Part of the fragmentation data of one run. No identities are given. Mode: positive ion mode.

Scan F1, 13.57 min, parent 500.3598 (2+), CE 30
LARGE at m/z 89.0597 133.0858.
MEDIUM at m/z 71.0860 73.0288 80.0547 85.1014 87.0440 101.0596 102.0680 117.0908 177.1120 221.1390.
SMALL at m/z 124.0806 243.1516 251.6644 277.7165 413.2533 421.7696.

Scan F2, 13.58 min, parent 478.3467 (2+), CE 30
LARGE at m/z 71.0860 85.1013 89.0597 133.0858.
MEDIUM at m/z 73.0289 80.0547 87.0441 101.0596 102.0676 124.0804 177.1121 199.1251 221.1385 391.2431 399.7562.
SMALL at m/z 229.6518 243.1517 299.7302.

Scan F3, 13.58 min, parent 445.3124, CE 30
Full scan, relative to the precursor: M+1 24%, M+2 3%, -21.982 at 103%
LARGE at m/z 445.3128.
SMALL at m/z 445.1847 445.2102 445.4150 445.4409.

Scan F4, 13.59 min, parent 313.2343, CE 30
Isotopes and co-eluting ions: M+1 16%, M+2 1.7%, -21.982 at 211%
LARGE at m/z 313.2344.
SMALL at m/z 313.1584 313.3109.

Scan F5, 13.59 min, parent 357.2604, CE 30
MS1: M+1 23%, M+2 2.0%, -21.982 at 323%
LARGE at m/z 357.2607.
SMALL at m/z 357.1686 357.3538.

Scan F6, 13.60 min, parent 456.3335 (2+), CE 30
LARGE at m/z 71.0859 85.1012 89.0596 133.0857.
MEDIUM at m/z 73.0288 80.0546 87.0440 102.0674 177.1119 199.1250 221.1384 243.1512 369.2298 377.7432.
SMALL at m/z 124.0805 155.0989 369.7317 754.4782.

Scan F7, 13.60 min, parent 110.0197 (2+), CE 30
LARGE at m/z 51.7505 55.3509 58.6444 62.9974 68.7761 70.0700 95.3528 97.4231 105.5686 121.1623 154.2609 209.8661.

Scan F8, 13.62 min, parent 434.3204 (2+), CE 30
LARGE at m/z 71.0860 85.1013 89.0597 133.0858 347.2170.
MEDIUM at m/z 73.0288 80.0547 87.0441 102.0675 177.1120 199.1250 221.1384 347.7186 710.4532.
SMALL at m/z 124.0805 243.1515 265.1643 355.7302.

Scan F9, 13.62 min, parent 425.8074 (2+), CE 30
LARGE at m/z 71.0859 85.1013 89.0597 133.0858 165.0909 177.1120 221.1383.
MEDIUM at m/z 73.0288 80.0547 87.0441 102.0674 199.1252 347.2175.
SMALL at m/z 73.0652 81.0703 90.0629 155.0989 243.1518.

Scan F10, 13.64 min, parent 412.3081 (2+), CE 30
LARGE at m/z 71.0860 85.1013 89.0597 133.0857 325.2039.
MEDIUM at m/z 73.0288 80.0547 87.0441 102.0674 124.0804 177.1119 199.1249 221.1383 243.1513 325.7051 666.4261.
SMALL at m/z 59.0497 155.0988.

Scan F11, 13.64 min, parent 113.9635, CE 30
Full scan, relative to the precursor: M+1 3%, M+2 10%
LARGE at m/z 68.3438 97.4206 97.4260 97.7113 101.0354.
MEDIUM at m/z 50.0225 82.6359 85.8162.

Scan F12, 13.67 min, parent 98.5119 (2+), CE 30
LARGE at m/z 56.9428 57.9354 68.1800 72.9375 81.0701 90.9476 113.9635.
MEDIUM at m/z 55.9350 87.0039 116.9718 131.9739.
SMALL at m/z 60.3464 79.0545 119.9171 161.9287.

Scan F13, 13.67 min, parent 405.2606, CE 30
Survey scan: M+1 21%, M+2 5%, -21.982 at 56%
LARGE at m/z 405.2605.
SMALL at m/z 57.0705 59.0496 83.0104 86.0964 89.0596 127.0362 128.1068 145.1335 155.0676 293.1368 322.9406.

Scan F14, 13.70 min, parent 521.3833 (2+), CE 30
LARGE at m/z 117.0908 175.1326 264.2683.
MEDIUM at m/z 87.0441 89.0596 115.0750 133.0857 233.1750 265.2718 734.5256 792.5682.
SMALL at m/z 99.0805 195.1230 291.2163 676.4844 735.5244 793.5785 850.6094.

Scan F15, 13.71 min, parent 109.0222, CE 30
LARGE at m/z 97.4233.
MEDIUM at m/z 52.1517 70.8233 73.9508 101.0099.

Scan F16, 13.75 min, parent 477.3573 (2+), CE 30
LARGE at m/z 89.0597 117.0908 175.1327.
MEDIUM at m/z 85.1013 87.0441 115.0752 133.0857 233.1744.
SMALL at m/z 71.0860 97.4231 99.0804 177.1122 349.2580 362.2222 646.4715 704.5153 740.4643 762.5521.

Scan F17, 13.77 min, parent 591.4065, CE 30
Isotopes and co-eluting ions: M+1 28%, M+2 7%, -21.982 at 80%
LARGE at m/z 591.4072.
SMALL at m/z 59.0497.

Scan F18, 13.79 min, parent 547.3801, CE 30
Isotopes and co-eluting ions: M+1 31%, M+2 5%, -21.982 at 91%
LARGE at m/z 547.3803.
SMALL at m/z 60.9318.

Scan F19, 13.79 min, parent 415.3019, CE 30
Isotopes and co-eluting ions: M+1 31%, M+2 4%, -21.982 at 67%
LARGE at m/z 415.3025.
SMALL at m/z 119.0854.

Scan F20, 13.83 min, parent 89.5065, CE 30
LARGE at m/z 72.9375 87.0040.
SMALL at m/z 55.9350 77.9990 88.0042.

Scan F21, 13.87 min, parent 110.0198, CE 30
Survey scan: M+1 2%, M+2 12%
LARGE at m/z 93.7579 97.4236.

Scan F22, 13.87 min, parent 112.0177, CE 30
LARGE at m/z 68.0911 97.4240.
MEDIUM at m/z 60.2272 67.4323 70.7702 101.2713.

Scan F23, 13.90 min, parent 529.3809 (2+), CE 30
LARGE at m/z 85.1013 87.0441 89.0597 133.0857 842.5308.
MEDIUM at m/z 80.0547 99.1168 102.0674 103.0754 141.1633 177.1118 843.5300.
SMALL at m/z 117.0909 221.1379 228.1460 413.2556 421.7681 450.7897.

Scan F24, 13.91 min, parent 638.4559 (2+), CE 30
LARGE at m/z 89.0596 117.0908 133.0858 175.1327.
MEDIUM at m/z 101.0596 110.0361 115.0752 177.1118 233.1746 852.5820 910.6304 968.6736 1026.7106.
SMALL at m/z 99.0802 149.0234 193.0492 206.0572 794.5403.

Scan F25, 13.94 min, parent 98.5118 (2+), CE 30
LARGE at m/z 57.0704 57.9354 68.4661 72.9376 79.0546 81.0701.
MEDIUM at m/z 55.0549 56.9430 71.2025 72.3674 81.1151 88.0044 90.9479 111.3531 155.1591 181.6397.

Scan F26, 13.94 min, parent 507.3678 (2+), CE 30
LARGE at m/z 71.0860 85.1013 87.0441 89.0597 133.0858 798.5051.
MEDIUM at m/z 73.0288 80.0548 97.4249 102.0674 141.1637 177.1119 221.1376 228.1458 420.2649 799.5093.
SMALL at m/z 428.7757 507.3654.

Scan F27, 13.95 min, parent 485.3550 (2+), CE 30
LARGE at m/z 71.0860 85.1013 89.0597 133.0858.
MEDIUM at m/z 73.0288 80.0547 87.0441 102.0675 124.0806 177.1121 228.1465 398.2511 754.4795.
SMALL at m/z 141.1637 221.1384 369.2299 406.7642 755.4827.

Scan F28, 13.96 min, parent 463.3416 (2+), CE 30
LARGE at m/z 71.0859 85.1013 89.0597 133.0858.
MEDIUM at m/z 73.0288 80.0547 87.0441 102.0675 124.0805 141.1636 177.1119 206.1329 221.1382 250.1592 347.2169 376.2379 710.4524.
SMALL at m/z 384.7508.

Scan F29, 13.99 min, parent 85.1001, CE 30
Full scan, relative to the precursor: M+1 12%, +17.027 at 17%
LARGE at m/z 68.1681.
MEDIUM at m/z 53.2322 55.1589 61.6665.

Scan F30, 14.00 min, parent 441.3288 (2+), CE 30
LARGE at m/z 71.0859 85.1012 89.0597 133.0857.
MEDIUM at m/z 73.0288 80.0546 87.0441 102.0674 177.1119 228.1462 325.2038 354.2245 666.4268.
SMALL at m/z 99.1167 103.0752 124.0805 221.1383 649.4008.

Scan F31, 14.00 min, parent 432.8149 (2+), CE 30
LARGE at m/z 71.0859 85.1012 87.0441 89.0596 133.0856 177.1119.
MEDIUM at m/z 73.0288 80.0546 102.0674 115.0752 117.0907 124.0804 199.1248 228.1461 325.2035 666.4258.
SMALL at m/z 221.1383 354.2235.

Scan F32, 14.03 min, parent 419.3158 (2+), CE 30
LARGE at m/z 71.0860 85.1013 89.0597 133.0858.
MEDIUM at m/z 59.0497 73.0288 80.0547 87.0441 102.0674 177.1120 206.1332 221.1384 250.1595 303.1907 332.2117 332.7133 605.3743 622.4000.

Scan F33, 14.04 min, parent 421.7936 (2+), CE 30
LARGE at m/z 71.0859 85.1012 89.0597 627.3555 628.3588 685.3974.
MEDIUM at m/z 59.0497 97.4243 133.0856 141.1634 210.1161 217.1238 232.1292 343.2033 686.4003.
SMALL at m/z 99.1165 103.0751 177.1117.

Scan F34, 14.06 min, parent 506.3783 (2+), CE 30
LARGE at m/z 89.0597 117.0908 175.1326.
MEDIUM at m/z 87.0441 115.0752 233.1747 291.2158 704.5142 762.5560.
SMALL at m/z 71.0860 99.0802 101.0596 101.0960 105.0700 133.0858 349.2582 407.2994 820.5965.

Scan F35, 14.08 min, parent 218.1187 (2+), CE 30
LARGE at m/z 69.0704 113.9637 131.9742.
MEDIUM at m/z 55.0549 57.0705 71.0860 72.9376 81.0701 83.0857 97.1011 141.1270 154.9901.
SMALL at m/z 67.0548 67.9154 90.9476 95.0853 109.1012 257.0840.

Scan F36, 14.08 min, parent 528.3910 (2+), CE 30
LARGE at m/z 89.0598 101.0597 117.0910 133.0858 175.1328.
MEDIUM at m/z 85.1014 87.0442 97.4245 99.0804 115.0753 233.1749.
SMALL at m/z 101.0962 103.0752 157.1227 177.1122 206.0577 748.5429 806.5782.

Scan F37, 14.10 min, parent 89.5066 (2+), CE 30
LARGE at m/z 87.0041 113.9636 131.9741.
MEDIUM at m/z 72.9376 96.0093 98.5120 108.9582 115.9639 154.9902.
SMALL at m/z 55.9350 77.9990 88.0042 133.9745.

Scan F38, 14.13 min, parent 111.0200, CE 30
LARGE at m/z 67.9310 97.4219.
MEDIUM at m/z 50.9347 62.1171 64.8982 71.5986 94.5750 97.4279 108.5537.

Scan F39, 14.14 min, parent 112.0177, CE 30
LARGE at m/z 68.0319 97.4243.
MEDIUM at m/z 81.9405 107.8746.

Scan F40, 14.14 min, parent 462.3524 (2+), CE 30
LARGE at m/z 89.0597 117.0909 175.1327.
MEDIUM at m/z 71.0859 85.1013 87.0441 99.0803 115.0751 133.0857 233.1746 291.2160.
SMALL at m/z 67.8061 101.0959 108.0855 165.0911 204.1535 445.3275 652.4088.

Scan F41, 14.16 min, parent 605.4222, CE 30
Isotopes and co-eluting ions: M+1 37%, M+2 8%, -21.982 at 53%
LARGE at m/z 605.4222.
SMALL at m/z 59.0497.

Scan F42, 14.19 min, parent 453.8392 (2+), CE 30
LARGE at m/z 71.0859 85.1013 87.0441 89.0597 117.0909 133.0858 175.1328 233.1747 437.3467.
MEDIUM at m/z 99.0803 108.0856 115.0752 204.1537 239.1490 297.1906.
SMALL at m/z 137.1067 141.1634 291.2163.

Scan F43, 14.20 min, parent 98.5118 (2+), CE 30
LARGE at m/z 56.9427 57.9354 67.8727 72.9375 90.9475.
MEDIUM at m/z 50.6130 55.9350 71.4088 81.0700 87.0040 97.0093 113.9637 116.9719 131.9739 133.9530.
SMALL at m/z 58.0659.

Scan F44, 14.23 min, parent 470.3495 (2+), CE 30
LARGE at m/z 71.0860 85.1013 89.0597 133.0858 453.3687.
MEDIUM at m/z 72.0893 86.1046 87.0441 90.0630 103.0752 177.1121.
SMALL at m/z 67.9362 73.0288 80.0546 102.0675 141.1638 178.1152 724.4689.

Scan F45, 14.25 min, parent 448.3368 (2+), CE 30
LARGE at m/z 71.0860 85.1013 89.0597 133.0858 177.1122.
MEDIUM at m/z 73.0288 80.0547 87.0440 102.0675 124.0804 141.1636 206.1329 221.1384 250.1599 361.2324 680.4418.
SMALL at m/z 99.1168 228.1467.

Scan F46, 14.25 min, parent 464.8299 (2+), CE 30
LARGE at m/z 81.0313 117.0909 175.1329 186.1239 389.2500 447.2923 621.4194 679.4612 737.4993.
MEDIUM at m/z 115.0755 157.1030 215.1445 233.1741 244.1659 313.1974 505.3349 563.3758 680.4634.

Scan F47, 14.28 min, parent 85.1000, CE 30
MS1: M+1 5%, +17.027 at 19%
LARGE at m/z 51.4472 61.5360 70.6542.

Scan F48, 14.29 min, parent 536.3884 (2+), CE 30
LARGE at m/z 85.1012 87.0440 89.0597 117.0909 133.0858 798.5065.
MEDIUM at m/z 101.0595 141.1637 177.1114 299.0612 856.5477.
SMALL at m/z 103.0751 115.0753 131.0701 175.1328 429.3209 781.4706 799.5023.

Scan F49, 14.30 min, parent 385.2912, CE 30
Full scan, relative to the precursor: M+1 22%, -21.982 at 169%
LARGE at m/z 385.2922.
SMALL at m/z 67.9415.

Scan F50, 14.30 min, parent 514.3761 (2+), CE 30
LARGE at m/z 85.1013 89.0598 133.0859 193.0495.
MEDIUM at m/z 87.0442 99.1169 117.0909 141.1638 177.1118 357.1549 497.3934 754.4791 812.5219.
SMALL at m/z 86.1046 103.0752 134.0892 149.0234 755.4814.

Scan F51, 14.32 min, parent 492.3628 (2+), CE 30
LARGE at m/z 71.0859 85.1013 89.0597 133.0857 710.4525.
MEDIUM at m/z 73.0288 87.0440 99.1167 101.0596 117.0909 141.1635 177.1120 693.4255 711.4564 768.4936.
SMALL at m/z 102.0673 347.2181 769.5011.

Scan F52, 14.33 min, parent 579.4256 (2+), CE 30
LARGE at m/z 117.0908 175.1326.
MEDIUM at m/z 87.0441 89.0596 99.0805 101.0595 115.0753 133.0859 233.1747 535.2690 792.5653 850.6088 908.6520.
SMALL at m/z 101.0960 177.1116 195.1218 353.2648 734.5242.

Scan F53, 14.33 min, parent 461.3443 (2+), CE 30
LARGE at m/z 115.0752 117.0909.
MEDIUM at m/z 87.0441 89.0597 97.0646 99.0803 175.1327 233.1749.
SMALL at m/z 71.0859 85.1012 101.0960 133.0856 157.1223 173.1172 191.1276 231.1597 240.6793 291.2162.

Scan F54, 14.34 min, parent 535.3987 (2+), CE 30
LARGE at m/z 117.0909 175.1328.
MEDIUM at m/z 87.0443 89.0597 99.0804 101.0596 115.0754 233.1747 820.6017.
SMALL at m/z 101.0960 133.0854 204.1542 291.2161 349.2574 407.3001 704.5140 762.5647 821.5976.

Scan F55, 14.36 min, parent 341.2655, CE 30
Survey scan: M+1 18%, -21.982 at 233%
LARGE at m/z 341.2659.
SMALL at m/z 67.8160.

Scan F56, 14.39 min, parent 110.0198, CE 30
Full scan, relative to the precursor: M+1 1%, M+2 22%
LARGE at m/z 67.9331 97.4250.
MEDIUM at m/z 64.7757 78.0815.

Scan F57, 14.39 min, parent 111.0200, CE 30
LARGE at m/z 67.8604 97.4227.
MEDIUM at m/z 70.3210.

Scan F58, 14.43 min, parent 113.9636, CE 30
LARGE at m/z 56.7785 62.2839 68.2482 68.2522 78.4137 94.6993 97.4255.
MEDIUM at m/z 55.5760.

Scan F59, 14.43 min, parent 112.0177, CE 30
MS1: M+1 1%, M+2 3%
LARGE at m/z 54.4647 54.4729.

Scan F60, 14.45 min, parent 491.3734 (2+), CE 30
LARGE at m/z 117.0909 175.1326 233.1746.
MEDIUM at m/z 87.0441 99.0805 115.0752 291.2166.
SMALL at m/z 71.0859 101.0960 108.0857 118.0941 157.1221 204.1541 349.2572 407.2992 674.5015 732.5423 790.5867.

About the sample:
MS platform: Thermo Scientific Q Exactive Plus
